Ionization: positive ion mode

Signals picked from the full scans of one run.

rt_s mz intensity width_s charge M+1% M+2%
1108 142.969 4.8e1 6 - - -
1109 111.972 2.3e1 9 - - -
1109 241.891 2.1e1 5 - - -
1110 159.970 3.7e1 8 - - -
1110 303.889 1.7e1 5 - - -
1111 114.971 2.9e1 9 - - -
1111 154.965 9.9e0 4 - - -
1111 363.797 1.9e1 4 - - -
1111 193.923 1.1e1 5 - - -
1111 115.954 1.1e1 3 - - -
1113 102.096 1.2e1 13 - - -
1113 256.891 1.1e1 5 - - -
1114 130.968 5.6e1 3 - - -
1114 185.989 9.1e0 5 - - -
1115 115.966 1.6e1 4 - - -
1115 107.953 1.6e1 10 - - -
1116 146.942 3.0e1 11 - - -
1116 137.971 8.1e0 4 - - -
1116 276.900 8.1e0 5 - - -
1117 112.960 1.3e1 9 - - -
1117 102.092 1.1e1 5 - - -
1117 187.957 8.1e0 4 - - -
1118 135.949 3.9e1 15 - - -
1118 241.891 1.4e1 4 - - -
1118 117.939 4.2e1 25 - - -
1119 130.971 4.8e1 22 - - -
1120 246.875 3.5e1 9 - - -
1120 111.972 2.0e1 4 - - -
1121 142.966 3.8e1 8 - - -
1121 116.952 1.4e1 6 - - -
1121 100.936 2.8e1 9 - - -
1122 143.963 4.7e1 44 - - -
1122 246.870 3.1e1 6 - - -
1123 142.968 3.0e1 11 - - -
1124 107.955 2.1e1 8 - - -
1124 146.946 2.4e1 3 - - -
1125 128.954 4.8e1 20 - - -
1126 139.967 3.1e1 12 - - -
1126 186.959 2.8e1 8 - - -
1126 112.963 1.4e1 6 - - -
